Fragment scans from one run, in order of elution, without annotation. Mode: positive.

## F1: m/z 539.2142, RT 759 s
strong (>30%): 522.134 506.109 284.048 283.048 282.050 281.049
medium (5-30%): 418.038 416.040 396.175 328.963 327.971 282.279 267.014 207.031 195.036 149.060 148.067 147.065

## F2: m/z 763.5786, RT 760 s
strong (>30%): 678.601 668.606
medium (5-30%): 763.575 746.369 704.648 704.624 703.643 686.622 668.586 667.601 666.605 401.351 386.327 385.336
weak (<5%): 746.401 403.375 387.355 387.338

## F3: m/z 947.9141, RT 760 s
strong (>30%): 947.909 647.645
medium (5-30%): 929.896 383.396 381.384
weak (<5%): 665.640 645.631 366.384

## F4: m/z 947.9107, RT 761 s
strong (>30%): 947.906 647.642
medium (5-30%): 929.888 383.399 381.384
weak (<5%): 364.354

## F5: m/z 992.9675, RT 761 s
strong (>30%): 947.904 647.641
medium (5-30%): 929.889 383.404
weak (<5%): 948.931 929.922 381.375

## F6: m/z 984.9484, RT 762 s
strong (>30%): 967.873 667.609
medium (5-30%): 966.865 949.866 666.596 665.594 403.367 401.350 386.340 384.324
weak (<5%): 948.849 684.608 402.355 385.329

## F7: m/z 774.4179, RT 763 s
strong (>30%): 701.620 693.630 665.594 74.098
medium (5-30%): 729.632 715.632 683.617 683.593 667.623 401.349 386.338 384.350 384.326 355.306 163.076
weak (<5%): 689.615 685.614 412.371

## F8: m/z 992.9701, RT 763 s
strong (>30%): 947.901 647.645
weak (<5%): 933.922 929.924 929.900 383.395 381.378

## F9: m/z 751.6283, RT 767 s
strong (>30%): 751.632
weak (<5%): 563.472 395.165 353.135

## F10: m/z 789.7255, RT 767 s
strong (>30%): 704.628 694.638
medium (5-30%): 789.730 773.412 730.659 712.630 702.587 666.584 384.330 89.117 88.121 88.075

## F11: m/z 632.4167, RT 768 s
strong (>30%): 615.435 381.288
medium (5-30%): 305.250 60.081

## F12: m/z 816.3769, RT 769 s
strong (>30%): 816.371
medium (5-30%): 701.626 683.602 665.588 163.072 121.064
weak (<5%): 717.590 427.219 293.123 251.113 213.090 189.089 175.079 159.083 145.063 133.069 119.047 107.051

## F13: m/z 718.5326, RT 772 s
strong (>30%): 701.616 665.595 401.351 384.325
medium (5-30%): 683.605 355.298

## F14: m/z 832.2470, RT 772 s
strong (>30%): 384.324 355.070 281.053
medium (5-30%): 701.591 665.619 665.587 620.607 503.105 429.103 429.078 401.355 355.309 355.289 341.018 267.002 221.087 207.029 147.070

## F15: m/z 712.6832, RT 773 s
strong (>30%): 712.686 667.670 667.636 645.634
medium (5-30%): 695.658 695.631 681.661 667.603 666.660 663.641 649.655 649.629 431.397 421.343 401.363 384.391 381.381 364.356

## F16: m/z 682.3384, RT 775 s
strong (>30%): 664.627 646.629
medium (5-30%): 382.386 381.385 365.361 280.264
weak (<5%): 645.624 364.357 298.274 262.254 100.113

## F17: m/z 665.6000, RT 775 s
strong (>30%): 647.645
medium (5-30%): 665.596 384.325 383.399 381.385 366.372 364.357 100.113
weak (<5%): 629.633 401.353

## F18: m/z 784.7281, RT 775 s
strong (>30%): 784.729 685.618 667.611 401.353
medium (5-30%): 724.613 724.596 668.630 667.589 403.369 395.176 386.339 384.322 122.098 100.110
weak (<5%): 386.368 325.302 297.280 102.127

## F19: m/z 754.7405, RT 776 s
strong (>30%): 681.646 645.629
medium (5-30%): 709.682 682.627 663.653 663.633 381.382
weak (<5%): 736.729 736.687 695.682 691.663 673.634 565.577 565.533 381.394 364.354 100.114 74.099

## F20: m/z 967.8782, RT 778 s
strong (>30%): 967.877 665.596
medium (5-30%): 949.867 683.606 667.610 401.352 384.326
weak (<5%): 403.368 386.343

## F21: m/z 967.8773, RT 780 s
strong (>30%): 967.876 665.596
medium (5-30%): 949.863 683.606 667.612 401.351 384.325

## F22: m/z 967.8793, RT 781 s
strong (>30%): 967.875 665.596
medium (5-30%): 949.862 683.605 667.610 401.352 384.325

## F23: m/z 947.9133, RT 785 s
strong (>30%): 947.909 645.627
medium (5-30%): 929.904 663.641 381.385
weak (<5%): 929.948 647.651 647.631 627.643 386.346 364.354

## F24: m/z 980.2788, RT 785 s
strong (>30%): 980.275
medium (5-30%): 645.627 503.102 429.086 415.039 355.068 341.018 281.051 221.084
weak (<5%): 963.259 929.891 489.053 381.384 369.117 295.100 267.003 207.033 147.066

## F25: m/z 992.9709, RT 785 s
strong (>30%): 947.909 645.628
medium (5-30%): 992.982 947.972 663.639 645.602 429.083 381.394 281.061
weak (<5%): 980.289 929.924 929.892 929.848 647.654 647.636 381.384 355.071 281.045

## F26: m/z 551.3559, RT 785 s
strong (>30%): 551.352
medium (5-30%): 163.073
weak (<5%): 343.156 288.198 269.124 251.093 246.156 186.094 179.116 164.912 147.075 145.069 133.064 107.051

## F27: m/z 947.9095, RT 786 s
strong (>30%): 947.910 645.627
medium (5-30%): 929.895 663.632 381.384
weak (<5%): 647.639 364.358

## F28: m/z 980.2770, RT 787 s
strong (>30%): 980.275
medium (5-30%): 503.105 429.086 355.070 341.019 281.051 221.084
weak (<5%): 963.254 651.144 489.058 415.037 400.987 369.127 326.968 295.103 266.999 207.032 147.065

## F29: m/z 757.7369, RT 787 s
strong (>30%): 757.748 698.669 640.587 503.121 414.370 386.344 341.019
medium (5-30%): 697.646 432.404 431.403 415.378 415.043 404.355 403.362 387.345 355.067 281.052 207.030

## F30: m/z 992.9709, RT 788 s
strong (>30%): 947.911 645.627
medium (5-30%): 929.889 663.642
weak (<5%): 992.980 947.987 929.928 647.643 646.628 381.391 381.376 364.357

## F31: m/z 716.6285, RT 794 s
strong (>30%): 681.600 667.611 657.581 639.582 384.323
medium (5-30%): 699.673 699.642 699.604 685.618 663.604 663.574 401.361 399.333 387.339 386.335 375.334 358.310 105.071

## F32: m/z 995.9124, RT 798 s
strong (>30%): 995.908 695.646
medium (5-30%): 977.928 977.896 431.397 414.370 401.352 384.326
weak (<5%): 724.604 665.606 665.586

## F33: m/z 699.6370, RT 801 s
strong (>30%): 663.579 384.326
medium (5-30%): 699.636 683.597 681.647 681.619 681.593 665.600 664.584 620.515 557.264 401.357 400.357 399.336 382.311 105.070
weak (<5%): 681.552 131.086

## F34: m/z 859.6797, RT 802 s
strong (>30%): 859.679 723.588 665.660 647.646 195.036
medium (5-30%): 724.581 723.638 665.705 647.672 381.383 158.153
weak (<5%): 665.597 383.399 364.356 196.040

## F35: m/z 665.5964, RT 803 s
strong (>30%): 647.645
medium (5-30%): 384.326 383.400 381.385 366.373
weak (<5%): 401.352 364.357 100.113

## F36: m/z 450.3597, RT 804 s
strong (>30%): 181.087 147.077 133.063
medium (5-30%): 391.224 223.135 165.092 165.084 163.078 163.065 149.093 145.064 135.080 121.067 107.047 105.067 91.053 60.081
weak (<5%): 214.251

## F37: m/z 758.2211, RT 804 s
strong (>30%): 758.220 701.609 695.646 667.607 429.081 415.036 384.324 355.074 281.050 74.098
medium (5-30%): 699.587 401.356 399.348 386.346 221.090 147.065 122.095 102.129

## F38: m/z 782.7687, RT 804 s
strong (>30%): 724.644 724.592 683.644 681.641 665.632 663.659 647.636 645.654 102.130
medium (5-30%): 782.779 724.561 683.663 681.680 665.664 665.580 509.472 495.442 363.277

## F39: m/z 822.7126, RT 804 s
strong (>30%): 701.641 701.610 665.580 122.096
medium (5-30%): 822.724 805.583 683.642 669.600 562.517 142.161 136.108
weak (<5%): 401.366

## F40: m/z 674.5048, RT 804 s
strong (>30%): 639.580 358.310
medium (5-30%): 657.590 401.354 384.327 375.338 105.070
weak (<5%): 657.493 657.466 355.298

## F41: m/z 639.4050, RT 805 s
strong (>30%): 639.398
medium (5-30%): 621.621 401.355 384.333 382.387 375.332 365.354 358.309
weak (<5%): 621.603 335.133 105.070

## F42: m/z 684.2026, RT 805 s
strong (>30%): 684.203 666.629
medium (5-30%): 667.612 648.629 429.087 401.357 385.332 355.072 341.018 300.290 282.278 264.269
weak (<5%): 630.627 402.352 384.329 383.391 382.395 221.087

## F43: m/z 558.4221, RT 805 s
strong (>30%): 541.411 541.385 259.227 89.060
medium (5-30%): 178.157 133.084 117.087 85.105 71.088

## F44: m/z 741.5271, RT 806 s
strong (>30%): 682.650 646.630
medium (5-30%): 681.644 664.654 664.621 645.631 494.487 382.385 381.378 365.369 364.358
weak (<5%): 696.681 552.500 512.496 382.407

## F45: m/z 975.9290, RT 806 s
strong (>30%): 675.679 646.642
medium (5-30%): 707.596 675.628 646.666 411.441 382.381 381.389 353.138 100.107

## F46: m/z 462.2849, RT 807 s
strong (>30%): 429.089 420.327 341.010 147.066 73.048
medium (5-30%): 383.284 378.261 341.042 324.983 257.152 241.215 195.044 133.067 122.096 102.128 90.089 71.087 60.083

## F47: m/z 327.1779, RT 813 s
strong (>30%): 327.177 215.026 98.984
medium (5-30%): 310.317 309.062 251.048 233.036 228.091 174.989 168.057 153.069 152.061 133.100 89.062 80.974 77.041 45.037
weak (<5%): 97.099

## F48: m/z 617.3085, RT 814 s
strong (>30%): 617.308
weak (<5%): 600.432 599.424 497.192 133.090 89.059 85.103

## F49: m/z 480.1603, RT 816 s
strong (>30%): 395.177
medium (5-30%): 395.203 281.050 266.996 223.064 147.076 145.062 133.065 107.967 87.050
weak (<5%): 80.046

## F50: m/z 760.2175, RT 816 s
strong (>30%): 701.618 665.595 401.354 384.328
medium (5-30%): 683.608
weak (<5%): 760.223 355.299

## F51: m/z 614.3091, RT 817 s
strong (>30%): 359.066 358.060 357.063 335.126 283.051 147.067 80.050
medium (5-30%): 597.330 597.306 535.437 535.413 341.334 227.209 227.199 225.078 222.082 181.091 73.047

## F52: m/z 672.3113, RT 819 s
strong (>30%): 672.319
medium (5-30%): 655.616 655.401 654.595 637.540 637.281 613.563 372.326 267.111 237.089 189.093 181.087 177.092 163.074 147.080 145.063 133.064 107.049

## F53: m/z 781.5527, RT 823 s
strong (>30%): 723.601
medium (5-30%): 781.543 682.643 646.625
weak (<5%): 724.621 707.600 681.693 681.640 664.640 664.619 663.638 646.657 645.637 335.125

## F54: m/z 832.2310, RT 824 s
strong (>30%): 355.071 281.052
medium (5-30%): 701.609 503.117 429.099 415.026 400.983 395.167 341.017 326.952 295.111 267.004 221.085 207.035
weak (<5%): 665.546 415.045 147.062 132.138

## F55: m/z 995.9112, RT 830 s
strong (>30%): 995.904 665.596
medium (5-30%): 977.911 977.859 695.642 683.617 401.356 384.321
weak (<5%): 950.876 695.662 695.596 693.630 431.400

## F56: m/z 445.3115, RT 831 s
strong (>30%): 445.310
weak (<5%): 361.325 341.026 341.001 273.156 147.067 133.087 89.063 74.100 73.029

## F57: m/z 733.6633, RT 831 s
strong (>30%): 702.626 670.618 666.596
medium (5-30%): 717.337 716.610 688.632 684.613 669.631 663.602 649.394 405.393 402.356 401.352 388.359 387.331 385.335 384.322 356.299

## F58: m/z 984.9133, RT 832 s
strong (>30%): 666.594 665.589
medium (5-30%): 967.909 967.879 966.872 966.839 949.866 948.847 684.608 683.609 667.613 402.354 401.352 385.330 384.324
weak (<5%): 948.805 639.584 386.343

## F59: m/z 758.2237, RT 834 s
strong (>30%): 758.216 681.589 667.607 281.049
medium (5-30%): 713.664 699.617 695.650 685.626 663.580 503.116 429.085 401.359 384.328 355.076 341.012 221.081 147.066 74.099

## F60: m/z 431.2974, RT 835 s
strong (>30%): 431.297
weak (<5%): 195.035 116.971 82.948

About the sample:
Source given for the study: unidentified soil organisms
MS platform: TripleTOF 5600
Method: positive mode, TripleTOF 5600
Material: soil
Project: Nitrogen deposition soil samples
